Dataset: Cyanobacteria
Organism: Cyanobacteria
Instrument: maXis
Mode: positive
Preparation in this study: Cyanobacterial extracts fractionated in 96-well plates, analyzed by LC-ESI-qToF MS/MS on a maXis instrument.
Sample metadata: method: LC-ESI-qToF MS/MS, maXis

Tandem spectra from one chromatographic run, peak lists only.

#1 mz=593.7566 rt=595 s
**very strong, over 50%** 313.271; 337.272
**strong, 15 to 50%** 314.276; 575.500; 576.503
**medium, 4 to 15%** 123.115; 161.129; 245.228; 263.238; 338.280

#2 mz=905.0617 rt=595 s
**very strong, over 50%** 226.950
**strong, 15 to 50%** 364.931; 377.189; 427.235; 634.870; 702.871; 770.855; 778.556; 861.508; 887.661

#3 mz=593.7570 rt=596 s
**very strong, over 50%** 313.273
**strong, 15 to 50%** 314.276; 337.272; 575.502
**medium, 4 to 15%** 245.229; 298.306; 315.278; 338.275; 576.504; 577.514

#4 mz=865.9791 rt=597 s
**very strong, over 50%** 459.043; 460.062; 837.490; 863.615
**strong, 15 to 50%** 226.954; 365.169; 510.845; 640.434; 828.814; 862.467

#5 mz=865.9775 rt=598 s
**very strong, over 50%** 172.120; 226.958; 314.280; 321.874; 430.914; 660.804; 661.472; 756.749; 777.534; 863.591

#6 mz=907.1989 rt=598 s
**very strong, over 50%** 226.948; 777.545
**strong, 15 to 50%** 226.988; 294.939; 362.931; 378.905; 430.931; 497.302; 702.875; 770.840

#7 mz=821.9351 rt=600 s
**very strong, over 50%** 226.952; 751.545; 752.538; 819.586
**strong, 15 to 50%** 309.271; 343.135; 752.787; 761.389; 785.541; 787.542

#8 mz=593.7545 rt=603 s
**very strong, over 50%** 313.272; 337.273
**strong, 15 to 50%** 314.274; 315.282; 338.278; 575.505; 576.505
**medium, 4 to 15%** 263.237; 577.503; 591.455

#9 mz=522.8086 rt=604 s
**very strong, over 50%** 184.886; 320.864; 388.846; 520.581
**strong, 15 to 50%** 97.064; 144.071; 226.944; 252.874; 456.840; 488.326

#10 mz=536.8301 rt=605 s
**very strong, over 50%** 495.301
**strong, 15 to 50%** 496.302
**medium, 4 to 15%** 284.294; 304.017; 327.203; 437.493; 453.787; 491.807; 497.306; 535.325

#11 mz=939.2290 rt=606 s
**very strong, over 50%** 466.533
**strong, 15 to 50%** 467.536
**medium, 4 to 15%** 226.950; 362.922; 777.552; 803.560
**weak, up to 4%** 158.960; 363.931; 466.325; 468.538

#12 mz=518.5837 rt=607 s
**very strong, over 50%** 361.190; 473.314
**strong, 15 to 50%** 270.314; 305.127; 321.854; 430.453; 460.239; 474.321; 482.319; 515.355

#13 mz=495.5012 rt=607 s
**very strong, over 50%** 226.949
**strong, 15 to 50%** 242.284; 362.923; 492.547
**medium, 4 to 15%** 158.960; 403.441; 412.961; 430.915; 466.497; 493.219

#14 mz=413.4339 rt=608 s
**very strong, over 50%** 301.141; 371.168; 410.465; 411.301; 411.473
**strong, 15 to 50%** 171.005; 302.204; 330.399; 347.881; 373.349

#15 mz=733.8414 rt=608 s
**very strong, over 50%** 158.964; 226.948; 362.928; 430.914
**strong, 15 to 50%** 262.919; 263.120; 564.274; 565.669; 663.415; 698.445

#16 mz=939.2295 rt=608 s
**very strong, over 50%** 466.533
**strong, 15 to 50%** 467.537
**medium, 4 to 15%** 226.953; 362.918; 524.861; 533.108; 770.857; 937.455; 937.569; 937.665

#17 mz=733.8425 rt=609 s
**very strong, over 50%** 226.949; 430.913
**strong, 15 to 50%** 158.961; 228.238; 305.166; 362.923; 614.923; 661.275; 730.533; 731.529

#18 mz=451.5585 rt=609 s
**very strong, over 50%** 177.130; 318.866; 414.268; 414.297
**strong, 15 to 50%** 298.914; 381.289; 385.188; 404.274; 416.849; 421.313

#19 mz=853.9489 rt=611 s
**very strong, over 50%** 226.950; 430.910; 466.534
**strong, 15 to 50%** 142.155; 242.943; 313.273; 406.894; 456.835; 520.835; 851.487

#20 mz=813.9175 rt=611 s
**very strong, over 50%** 226.950; 430.919; 751.528; 809.562; 810.573; 811.587
**strong, 15 to 50%** 121.852; 480.515; 481.119; 811.539

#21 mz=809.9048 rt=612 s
**very strong, over 50%** 132.979; 158.964; 200.953; 217.157; 313.271; 354.302; 413.257; 511.307; 646.444; 807.535

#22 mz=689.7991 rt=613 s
**very strong, over 50%** 151.078; 252.879; 413.263; 445.239; 488.898; 550.304; 621.412; 656.438; 685.442; 686.582

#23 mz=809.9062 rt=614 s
**very strong, over 50%** 721.434; 807.546
**strong, 15 to 50%** 226.946; 318.880; 494.577; 582.417; 740.982; 761.944; 806.562; 806.607

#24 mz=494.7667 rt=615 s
**very strong, over 50%** 226.950
**strong, 15 to 50%** 158.964; 225.259; 242.285; 270.316; 288.937; 320.859; 362.924; 460.312; 492.551

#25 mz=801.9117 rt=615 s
**very strong, over 50%** 226.950; 226.995; 242.929; 340.314; 362.923; 466.539; 497.315; 522.307; 523.322; 733.543

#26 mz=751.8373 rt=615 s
**very strong, over 50%** 709.378; 710.382; 711.375; 749.513
**strong, 15 to 50%** 313.275; 337.274; 469.268; 497.307; 523.341; 685.418

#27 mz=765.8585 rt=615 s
**very strong, over 50%** 158.961; 226.948; 430.913; 634.876
**strong, 15 to 50%** 220.929; 306.903; 498.900; 629.875; 695.960; 763.516

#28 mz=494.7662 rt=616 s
**very strong, over 50%** 226.951; 492.550
**strong, 15 to 50%** 158.965; 242.285; 271.315; 288.921; 294.943; 360.323; 362.926
**medium, 4 to 15%** 308.963

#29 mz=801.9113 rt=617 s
**very strong, over 50%** 133.085; 226.950; 362.921; 523.315
**strong, 15 to 50%** 234.183; 521.307; 522.300; 524.323; 733.546; 735.484

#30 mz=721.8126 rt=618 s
**very strong, over 50%** 226.949
**strong, 15 to 50%** 230.126; 285.909; 420.876; 430.918; 469.373; 634.944; 638.434; 685.436; 719.486
